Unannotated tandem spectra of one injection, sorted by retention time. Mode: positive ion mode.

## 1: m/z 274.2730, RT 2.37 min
57.0699 34
59.0680 65
116.9707 25
125.0946 51
172.9949 89
193.1200 79
221.1873 51
239.1317 35
239.2021 34
257.1204 36
257.2664 100

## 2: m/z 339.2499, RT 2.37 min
98.9764 8
114.9623 1
158.9973 15
159.0293 6
177.0080 6
180.9787 1
195.0429 1
219.0175 8
219.0443 1
219.0585 6
256.9565 6
256.9801 2
339.2505 100

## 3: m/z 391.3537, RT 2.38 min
57.0717 3
59.0630 66
71.0861 5
113.1364 3
116.9653 16
117.9731 4
149.0234 66
167.0320 11
195.0359 20
196.0372 12
197.0422 14
232.9845 3
356.2934 6
391.3549 100

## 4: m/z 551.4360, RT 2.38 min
119.0866 31
120.0879 17
133.0637 12
135.0803 10
184.0732 15
237.1676 14
238.1685 12
279.1202 13
295.1943 43
309.1339 19
357.2887 13
491.2048 11
534.2898 100
551.4339 60

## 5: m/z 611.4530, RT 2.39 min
184.0726 17
279.2323 11
295.1953 67
313.2129 10
355.2212 12
402.3429 8
491.2242 20
491.2393 8
524.3729 100
551.4269 43
558.4617 17
576.4694 73
594.4827 47
611.4476 42

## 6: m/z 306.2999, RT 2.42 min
71.0885 4
89.0617 37
107.0706 100
113.0602 3
289.2717 51
306.3016 17

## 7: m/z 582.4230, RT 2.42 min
104.1076 3
184.0735 14
506.3579 8
524.3713 100
582.4185 11

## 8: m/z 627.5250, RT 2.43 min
59.0639 21
87.0497 14
97.0748 15
104.1021 12
104.1092 16
159.1280 19
184.0726 16
524.3812 26
525.3641 53
543.3376 18
546.3510 36
565.3237 100
586.3695 28
597.8758 37

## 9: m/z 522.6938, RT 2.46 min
86.1072 13
100.1086 3
104.1074 13
124.9998 5
184.0718 100
328.3181 15
328.3360 10
464.2154 9
486.4097 10
491.7853 5
504.3362 87
504.4094 12

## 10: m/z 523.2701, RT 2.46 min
59.0620 13
104.1063 3
104.1227 3
184.0627 6
184.0814 4
331.1641 4
465.2026 1
487.3962 5
505.3306 5
505.4052 3
505.4265 8
523.2698 100

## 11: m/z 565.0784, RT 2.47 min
116.9684 3
195.0361 30
268.9472 4
310.9938 4
329.0013 9
329.0166 5
371.0544 100
565.0862 8

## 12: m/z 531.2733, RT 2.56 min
119.0843 24
171.9359 5
184.0719 5
235.1386 4
253.0937 5
279.0997 6
307.1336 15
337.0502 13
337.2354 5
337.2743 11
397.2070 17
472.2938 4
472.3058 16
531.2792 100

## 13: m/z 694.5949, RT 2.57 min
100.1131 14
184.0720 6
217.0188 11
218.0241 6
411.0416 13
412.0309 4
412.0500 4
412.0744 4
579.5322 100
634.3108 4
634.3898 3
634.4453 71
694.5984 98

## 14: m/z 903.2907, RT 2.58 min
427.0120 25
427.0375 4
603.0377 42
621.0375 100
783.4097 4
842.4055 5
903.2855 9

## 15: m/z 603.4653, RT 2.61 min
321.2097 100
339.2229 11
543.2393 6
603.4641 82

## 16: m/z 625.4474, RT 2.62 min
59.0630 2
195.0375 5
237.0827 6
343.1983 4
371.2211 3
431.1129 3
503.1681 3
521.1754 2
521.2549 2
521.2863 2
563.3231 3
565.1835 2
565.2512 13
625.4453 100

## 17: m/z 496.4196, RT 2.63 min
89.0613 8
133.0858 12
177.1114 7
184.0718 4
195.1249 2
239.1529 2
283.1741 52
479.3939 23
496.4183 100

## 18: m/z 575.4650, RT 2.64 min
232.9810 18
381.2136 5
403.3669 6
427.3365 6
443.3454 9
461.3613 13
475.3898 5
515.2379 100
515.2728 7
515.3555 6
516.3288 8
539.4337 7
557.4587 56
575.4636 95

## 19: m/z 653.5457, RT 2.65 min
59.0623 12
337.0257 5
525.1812 18
581.2402 59
637.3015 100
653.5441 78

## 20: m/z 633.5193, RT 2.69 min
59.0635 22
133.0652 7
299.1307 4
299.1808 3
323.1874 4
353.1887 5
353.2130 7
355.2078 6
467.2021 5
513.3063 5
533.2571 14
534.2891 7
575.3639 7
633.5203 100

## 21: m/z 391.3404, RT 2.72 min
71.0886 14
89.0625 36
116.9702 16
133.0886 21
149.0236 100
149.0409 13
195.0450 9
195.1234 96
195.1420 14
196.0398 40
197.0384 31
313.2677 9
356.2853 10
373.0530 33

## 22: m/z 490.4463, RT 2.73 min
100.1151 10
295.1945 27
296.1991 56
314.2071 9
369.2392 4
370.2291 6
429.2665 3
430.2532 100
455.3152 4
490.4510 40

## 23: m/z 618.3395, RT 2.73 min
88.0777 15
111.0462 9
119.0864 19
133.0634 6
336.2585 7
337.2411 17
338.2393 16
339.2373 17
340.2480 23
397.2010 34
531.2703 100
558.2292 9
573.4434 9
616.4912 9

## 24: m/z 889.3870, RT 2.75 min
59.0641 8
195.0364 31
253.0890 100
695.3606 32
889.3819 29

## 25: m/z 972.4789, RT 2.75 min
525.1783 3
581.2402 19
637.3019 100
638.3036 3
654.3269 25
972.4739 14

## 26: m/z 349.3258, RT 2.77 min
57.0727 4
71.0879 3
95.0869 3
239.2374 6
240.2408 23
258.2513 5
313.2733 4
314.2772 100
332.2879 53

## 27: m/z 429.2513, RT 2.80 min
295.1940 100
313.2041 14
369.2314 12
429.2516 91

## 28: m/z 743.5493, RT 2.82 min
175.0450 13
279.2208 5
371.2629 17
395.2539 5
411.0469 7
413.2772 100
609.4584 4
609.4918 14
665.5250 4
683.5220 70
683.5734 5
699.2719 5
743.5437 57

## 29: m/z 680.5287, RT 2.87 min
313.2690 21
314.2757 30
315.2813 20
331.2823 32
332.2853 39
333.2914 24
349.3129 28
350.2570 40
350.3147 16
495.2591 20
515.3960 25
551.3236 24
607.3917 32
663.4502 100

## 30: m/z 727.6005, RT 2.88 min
59.0626 24
195.0353 50
195.0552 10
196.0362 8
197.0398 7
253.0907 14
397.2759 6
533.3067 10
533.3302 19
563.2546 13
607.4532 5
667.4926 18
668.4684 7
727.6030 100

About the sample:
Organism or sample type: Homo sapiens
Method: positive mode QTOF
Clinical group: bipolar disorder (type I)
Material: fasted plasma
Title: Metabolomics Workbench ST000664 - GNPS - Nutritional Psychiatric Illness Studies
